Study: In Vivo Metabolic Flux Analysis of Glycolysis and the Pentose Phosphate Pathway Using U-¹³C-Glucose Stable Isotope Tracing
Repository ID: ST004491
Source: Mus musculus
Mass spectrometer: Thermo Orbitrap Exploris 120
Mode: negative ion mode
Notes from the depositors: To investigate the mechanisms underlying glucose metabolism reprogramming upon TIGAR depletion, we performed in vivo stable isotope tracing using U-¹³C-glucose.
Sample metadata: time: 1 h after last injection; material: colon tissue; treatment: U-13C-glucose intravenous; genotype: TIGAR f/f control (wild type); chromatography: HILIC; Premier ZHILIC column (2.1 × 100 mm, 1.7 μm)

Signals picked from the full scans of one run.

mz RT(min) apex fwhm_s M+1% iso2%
117.9287 6.98 3.8e5 1 - -
78.9590 6.99 2.0e5 3 - -
141.0170 6.99 8.1e5 4 - -
154.9474 6.99 1.4e6 4 - -
217.0030 7.00 8.4e5 4 - -
117.9287 7.00 3.9e5 2 - -
176.8953 7.00 2.4e5 2 - -
201.0255 7.00 9.6e5 4 - -
172.9579 7.00 9.3e5 4 - -
115.0037 7.00 4.0e5 4 - -
112.0517 7.01 3.9e5 8 - -
203.0231 7.01 1.6e5 15 - -
78.9590 7.02 2.2e5 2 - -
154.9474 7.03 1.4e6 4 - -
117.9287 7.03 3.9e5 3 - -
134.8947 7.03 2.9e5 6 - -
195.9058 7.03 8.3e5 3 - -
179.0561 7.03 1.6e5 6 - -
172.9579 7.04 9.3e5 4 - -
217.0031 7.04 8.2e5 4 - -
232.9247 7.04 4.9e5 44 - -
176.8953 7.04 2.4e5 2 - -
201.0255 7.05 9.8e5 4 - -
133.0143 7.05 1.0e6 4 - -
78.9590 7.06 2.7e5 2 - -
111.0088 7.06 3.5e5 4 - -
134.0472 7.07 1.9e5 1 - -
176.8953 7.08 2.5e5 2 - -
154.9474 7.09 1.2e6 2 - -
141.0170 7.09 7.1e5 6 - -
172.9579 7.10 8.1e5 4 - -
134.8947 7.10 2.6e5 2 - -
78.9590 7.12 3.7e5 4 - -
134.0472 7.12 1.8e5 2 - -
133.0143 7.12 1.0e6 3 - -
179.0561 7.12 1.7e5 15 - -
192.9114 7.13 3.5e5 14 - -
117.9287 7.13 4.7e5 7 - -
112.0517 7.13 3.5e5 2 - -
134.8947 7.13 2.9e5 4 - -
195.9058 7.13 9.8e5 17 - -
85.0043 7.13 2.4e5 5 - -
112.0517 7.14 3.5e5 2 - -
176.8953 7.14 2.7e5 4 - -
271.4728 7.14 2.3e5 11 - -
115.0037 7.15 4.3e5 20 - -
168.9893 7.15 2.8e5 2 - -
134.0472 7.15 2.1e5 14 - -
111.0088 7.15 4.9e5 7 - -
96.9696 7.15 2.4e5 2 - -
154.9474 7.16 1.2e6 4 - -
191.0198 7.16 1.2e6 17 - -
543.9529 7.16 3.2e5 12 - -
603.9741 7.16 3.1e5 12 27 14
543.9654 7.17 5.4e5 11 13 -
78.9590 7.17 3.9e5 3 - -
442.0171 7.17 3.1e5 11 15 6
565.9475 7.17 1.9e5 13 14 -
565.9346 7.17 2.2e5 12 - -
581.9215 7.17 1.7e5 12 - -
133.0143 7.18 1.0e6 19 - -
559.9405 7.18 2.5e5 12 - -
217.0030 7.18 7.2e5 2 - -
117.9289 7.18 3.9e5 2 - -
78.9590 7.19 4.2e5 3 - -
463.9866 7.19 2.1e5 11 - -
172.9579 7.20 7.5e5 3 - -
154.9474 7.21 1.2e6 2 - -
201.0255 7.21 9.9e5 6 - -
112.0518 7.22 3.6e5 2 - -
172.9579 7.23 8.1e5 2 - -
201.0255 7.24 1.0e6 3 - -
78.9590 7.24 3.6e5 2 - -
89.0244 7.25 3.2e5 5 - -
192.9114 7.25 2.9e5 1 - -
172.9579 7.26 8.6e5 1 - -
166.9838 7.27 3.4e5 9 - -
78.9590 7.27 3.1e5 3 - -
192.9114 7.27 2.7e5 3 - -
172.9579 7.28 8.8e5 1 - -
112.0517 7.28 3.5e5 2 - -
117.9287 7.29 4.0e5 3 - -
203.0231 7.29 1.7e5 10 - -
112.0517 7.30 3.6e5 3 - -
176.8953 7.30 2.2e5 2 - -
172.9579 7.30 9.5e5 4 - -
78.9590 7.30 2.9e5 3 - -
191.0197 7.32 4.7e5 1 - -
195.9058 7.33 7.2e5 7 - -
191.0197 7.33 4.8e5 3 - -
112.0517 7.33 3.6e5 4 - -
176.8953 7.33 1.9e5 2 - -
178.9837 7.36 2.3e5 54 - -
134.0472 7.36 1.8e5 2 - -
117.9287 7.36 3.8e5 8 - -
172.9579 7.37 9.6e5 5 - -
176.8953 7.37 2.0e5 4 - -
192.9114 7.40 2.4e5 2 - -
196.9943 7.41 4.9e5 48 - -
89.0244 7.41 3.1e5 7 - -
85.0043 7.43 2.7e5 24 - -
176.8953 7.43 1.8e5 1 - -
154.9474 7.44 1.4e6 15 - -
166.9838 7.44 2.9e5 7 - -
217.0031 7.44 7.7e5 64 - -
191.0198 7.45 3.2e5 5 - -
172.9579 7.46 9.5e5 3 - -
134.0472 7.46 1.9e5 4 - -
154.9474 7.48 1.4e6 31 - -
168.9894 7.48 2.8e5 11 4 -
78.9590 7.48 1.6e5 1 - -
192.9114 7.49 2.2e5 2 - -
201.0255 7.50 1.2e6 14 - -
112.0517 7.50 3.7e5 5 - -
134.0472 7.51 1.8e5 2 - -
172.9579 7.52 9.5e5 2 - -
89.0244 7.52 3.1e5 54 - -
191.0197 7.53 2.6e5 3 - -
192.9114 7.53 2.1e5 11 - -
117.9287 7.54 3.6e5 5 - -
195.9058 7.55 5.9e5 3 - -
134.0472 7.55 2.0e5 9 - -
166.9838 7.56 2.6e5 40 - -
141.0170 7.58 9.8e5 24 - -
172.9579 7.58 9.2e5 14 - -
195.9058 7.59 5.6e5 5 - -
168.9893 7.59 2.8e5 2 - -
85.0043 7.60 2.7e5 6 - -
116.9725 7.60 2.1e5 5 - -
283.0286 7.61 2.0e5 83 - -
117.9287 7.61 3.7e5 9 - -
112.0517 7.62 3.5e5 3 - -
141.0170 7.65 1.0e6 6 - -
116.9725 7.65 2.2e5 4 - -
191.0197 7.66 2.0e5 21 - -
168.9894 7.66 2.8e5 6 - -
112.0517 7.67 3.5e5 3 8 -
178.9837 7.69 2.1e5 3 - -
134.0472 7.70 1.8e5 5 - -
192.9114 7.70 1.7e5 3 - -
168.9894 7.72 2.9e5 2 - -
85.0043 7.73 2.1e5 5 - -
155.9469 7.73 1.6e5 5 - -
112.0517 7.74 3.4e5 5 - -
192.9114 7.74 1.6e5 2 - -
201.0255 7.74 1.3e6 21 - -
196.9943 7.77 4.5e5 26 - -
168.9894 7.78 2.9e5 4 5 -
116.9725 7.78 2.4e5 7 - -
195.9058 7.79 4.4e5 2 - -
172.9579 7.81 8.1e5 2 - -
134.0472 7.81 1.9e5 6 - -
117.9287 7.81 3.3e5 5 - -
168.9894 7.82 3.0e5 2 - -
172.9579 7.83 8.0e5 4 - -
192.9114 7.83 1.7e5 9 - -
195.9058 7.83 4.5e5 10 - -
338.9887 7.83 2.1e5 45 - -
117.9287 7.85 3.3e5 4 - -
201.0255 7.85 1.2e6 1 - -
112.0517 7.85 3.5e5 9 - -
117.9286 7.85 3.2e5 1 - -
146.9660 7.85 2.2e5 27 - -
178.9837 7.86 2.2e5 8 - -
85.0043 7.88 2.4e5 4 - -
116.9725 7.88 2.4e5 1 - -
168.9893 7.88 2.9e5 2 4 -
117.9287 7.90 3.3e5 2 - -
172.9579 7.91 8.0e5 4 - -
168.9894 7.91 3.0e5 4 - -
203.0231 7.91 2.1e5 77 - -
141.0170 7.91 9.5e5 5 - -
116.9725 7.91 2.5e5 2 - -
201.0255 7.92 1.3e6 7 - -
73.0295 7.92 1.6e5 7 - -
117.9287 7.93 3.3e5 3 - -
134.8947 7.93 1.7e5 13 - -
114.9341 7.93 1.7e5 17 - -
178.9837 7.94 2.2e5 3 - -
134.0472 7.95 1.8e5 6 - -
85.0043 7.97 2.3e5 4 - -
172.9579 7.97 7.7e5 2 - -
117.9287 7.97 3.4e5 3 - -
112.0517 7.98 3.6e5 2 - -
85.0043 8.00 2.2e5 2 - -
112.0517 8.00 3.5e5 1 - -
201.0255 8.01 1.3e6 11 - -
117.9287 8.02 3.0e5 2 - -
146.9660 8.02 2.5e5 3 - -
112.0517 8.03 3.4e5 3 - -
172.9579 8.03 7.8e5 7 - -
168.9894 8.03 3.1e5 5 - -
195.9058 8.06 3.6e5 13 - -
168.9894 8.06 3.0e5 2 - -
202.0263 8.06 1.8e5 99 - -
112.0517 8.09 3.4e5 3 - -
73.0295 8.09 1.9e5 11 - -
120.0316 8.11 1.7e5 28 - -
85.0043 8.11 2.0e5 2 - -
146.9660 8.11 2.7e5 6 - -
117.9287 8.12 3.3e5 5 - -
154.9474 8.14 1.1e6 4 - -
117.9287 8.16 3.1e5 4 - -
85.0043 8.16 2.3e5 4 - -
172.9579 8.17 7.7e5 12 - -
168.9894 8.17 3.2e5 7 - -
112.0517 8.18 3.6e5 7 - -
146.9660 8.18 2.9e5 5 - -
201.0255 8.18 1.2e6 35 - -
166.9837 8.19 1.7e5 3 - -
134.0472 8.20 1.8e5 7 - -
154.9474 8.20 1.1e6 3 - -
141.0170 8.20 8.9e5 4 - -
117.9286 8.20 2.8e5 1 - -
143.9915 8.20 1.7e5 16 - -
178.9837 8.21 2.0e5 5 - -
143.9915 8.22 1.6e5 2 - -
154.9474 8.22 1.0e6 2 - -
168.9894 8.23 3.2e5 5 4 -
73.0295 8.24 1.7e5 2 - -
146.9660 8.25 3.3e5 3 - -
141.0170 8.26 8.7e5 6 - -
117.9287 8.27 3.0e5 7 - -
85.0043 8.27 2.5e5 4 - -
168.9894 8.28 3.2e5 2 - -
178.9837 8.28 1.8e5 3 - -
73.0295 8.29 1.7e5 4 - -
154.9474 8.29 1.1e6 4 - -
195.9058 8.29 3.1e5 2 - -
117.9287 8.29 3.1e5 2 - -
143.9915 8.29 1.6e5 3 - -
195.9058 8.30 3.1e5 11 - -
143.9915 8.31 1.8e5 9 - -
117.9287 8.32 3.0e5 1 - -
134.8947 8.32 1.7e5 5 - -
154.9474 8.33 1.0e6 11 - -
172.9579 8.33 7.0e5 1 - -
146.9660 8.34 3.4e5 6 - -
112.0517 8.34 3.2e5 2 - -
168.9894 8.34 3.5e5 5 - -
85.0043 8.35 2.1e5 2 - -
112.0517 8.36 3.7e5 3 - -
73.0295 8.36 1.7e5 3 - -
172.9579 8.36 7.4e5 4 - -
117.9287 8.36 3.2e5 4 - -
178.9837 8.37 2.0e5 12 - -
117.9289 8.39 3.0e5 2 - -
134.0472 8.39 1.9e5 10 - -
73.0295 8.40 1.6e5 3 - -
196.9943 8.40 4.2e5 41 - -
85.0043 8.41 2.3e5 2 - -
119.9470 8.41 1.8e5 11 - -
172.9579 8.41 6.8e5 2 - -
112.0517 8.41 3.5e5 3 - -
89.0244 8.41 1.8e5 1 - -
146.9660 8.43 3.7e5 1 - -
134.0472 8.43 1.8e5 2 - -
85.0043 8.44 2.5e5 2 - -
73.0295 8.45 2.0e5 2 - -
168.9893 8.45 3.7e5 1 - -
117.9287 8.46 2.9e5 2 - -
134.8947 8.47 1.6e5 6 - -
172.9579 8.48 6.8e5 5 - -
168.9894 8.48 3.7e5 2 - -
195.9058 8.49 2.8e5 33 - -
89.0244 8.50 2.0e5 4 - -
112.0517 8.51 3.7e5 4 - -
117.9287 8.51 3.0e5 3 - -
141.0170 8.53 7.2e5 9 - -
89.0244 8.54 1.8e5 17 - -
116.9725 8.55 2.3e5 1 - -
117.9287 8.56 2.8e5 2 - -
143.9915 8.57 1.8e5 8 - -
85.0043 8.58 2.9e5 6 - -
154.9474 8.60 9.5e5 3 - -
168.9894 8.61 4.1e5 3 - -
85.0043 8.61 2.7e5 7 - -
134.8947 8.62 1.7e5 3 - -
117.9287 8.63 3.0e5 6 - -
119.9470 8.63 1.9e5 12 - -
168.9894 8.64 4.1e5 3 - -
236.9923 8.64 3.1e5 123 - -
154.9474 8.66 9.7e5 9 - -
178.9837 8.66 1.9e5 2 - -
141.0169 8.68 6.3e5 4 - -
168.9894 8.68 4.1e5 2 - -
117.9287 8.69 3.2e5 3 - -
119.9470 8.69 2.0e5 2 - -
134.8947 8.69 1.7e5 2 - -
178.9837 8.70 1.8e5 2 - -
141.0170 8.71 5.8e5 6 - -
172.9579 8.72 6.8e5 48 - -
85.0043 8.72 2.4e5 2 - -
134.8947 8.73 1.8e5 4 - -
116.9725 8.74 2.0e5 2 - -
168.9894 8.76 4.6e5 6 - -
117.9287 8.76 2.9e5 5 - -
178.9837 8.77 1.8e5 3 - -
112.0517 8.79 3.7e5 44 - -
134.8946 8.80 1.7e5 1 - -
154.9474 8.80 9.0e5 3 - -
117.9287 8.80 2.8e5 2 - -
178.9837 8.80 1.7e5 3 - -
134.8947 8.82 1.7e5 2 - -
117.9287 8.83 3.0e5 3 - -
178.9837 8.83 1.6e5 3 - -
201.0255 8.84 5.0e5 2 - -
119.9472 8.84 1.9e5 2 - -
134.8947 8.84 1.7e5 1 - -
168.9894 8.86 4.9e5 7 - -
141.0169 8.87 5.3e5 3 - -
154.9474 8.87 8.7e5 4 - -
196.9943 8.87 3.9e5 2 - -
201.0255 8.88 4.7e5 3 - -
178.9837 8.88 1.7e5 1 - -
146.9660 8.90 5.2e5 6 - -
119.9470 8.90 2.4e5 2 - -
134.8947 8.91 1.9e5 4 - -
201.0255 8.92 4.4e5 11 - -
194.9058 8.92 1.2e6 31 - -
119.9470 8.92 2.5e5 8 - -
154.9474 8.93 9.2e5 11 - -
196.9943 8.94 3.9e5 5 - -
117.9287 8.94 2.8e5 4 - -
141.0170 8.95 4.8e5 5 - -
168.9894 8.96 4.9e5 5 - -
134.8947 8.99 1.8e5 3 - -
178.9837 8.99 1.7e5 7 - -
168.9894 9.00 5.3e5 3 - -
117.9287 9.00 2.7e5 2 - -
134.8947 9.02 1.8e5 2 - -
85.0043 9.03 3.1e5 14 - -
117.9287 9.03 3.0e5 2 - -
168.9894 9.05 5.4e5 3 - -
141.0170 9.05 4.9e5 5 - -
178.9837 9.05 1.8e5 2 - -
265.1479 9.08 3.1e5 180 - -
119.9470 9.08 2.3e5 5 - -
117.9287 9.08 2.8e5 5 - -
141.0169 9.09 4.5e5 1 - -
178.9837 9.10 1.7e5 3 - -
134.0472 9.10 2.0e5 47 - -
154.9474 9.11 8.7e5 3 - -
201.0255 9.11 3.4e5 25 - -
85.0043 9.11 2.6e5 4 - -
168.9894 9.14 5.4e5 4 - -
141.0169 9.14 4.7e5 2 - -
134.8947 9.15 1.9e5 9 - -
154.9474 9.16 8.7e5 2 - -
94.9806 9.16 2.0e5 35 - -
117.9287 9.17 2.8e5 2 - -
85.0043 9.18 2.7e5 6 - -
178.9837 9.18 1.8e5 4 - -
154.9474 9.19 9.0e5 10 - -
134.8947 9.20 1.7e5 1 - -
117.9287 9.21 2.8e5 3 - -
168.9894 9.21 5.4e5 5 - -
141.0170 9.22 4.6e5 2 - -
384.9715 9.22 4.2e5 82 - -
196.9943 9.22 4.0e5 32 - -
117.9287 9.23 2.7e5 1 - -
253.1446 9.24 2.0e5 64 - -
73.0295 9.24 2.1e5 12 - -
85.0043 9.25 2.2e5 2 - -
134.8947 9.25 1.8e5 2 - -
117.9287 9.25 2.7e5 6 - -
120.0316 9.25 1.7e5 11 - -
168.9894 9.26 5.4e5 2 - -
178.9837 9.26 1.8e5 4 - -
134.8947 9.28 1.8e5 2 - -
85.0043 9.28 2.8e5 1 - -
168.9894 9.29 5.3e5 2 - -
119.9470 9.29 2.3e5 5 - -
178.9837 9.29 1.7e5 5 - -
211.1340 9.29 1.7e5 61 - -
117.9287 9.31 2.5e5 1 - -
197.1547 9.31 1.7e5 4 - -
119.9472 9.31 2.1e5 2 - -
73.0295 9.31 2.1e5 1 7 -
168.9894 9.34 5.4e5 4 - -
85.0043 9.35 3.1e5 8 - -
134.0472 9.36 2.0e5 11 - -
154.9474 9.36 8.7e5 3 - -
209.1547 9.36 3.8e5 63 - -
223.0284 9.37 3.4e5 63 - -
256.2363 9.37 2.4e5 62 - -
172.9579 9.37 6.9e5 7 - -
141.0170 9.37 4.8e5 2 - -
117.9287 9.37 2.5e5 4 - -
119.0170 9.38 1.7e5 19 - -
112.0517 9.41 3.5e5 9 - -
117.9287 9.41 2.5e5 4 - -
141.0169 9.41 4.6e5 3 - -
154.9474 9.42 9.1e5 3 - -
283.2643 9.43 5.3e5 82 - -
293.1753 9.43 2.4e5 59 - -
73.0295 9.43 2.3e5 11 7 -
178.9837 9.44 1.8e5 3 - -
112.0517 9.44 3.4e5 4 - -
172.9579 9.45 6.8e5 2 - -
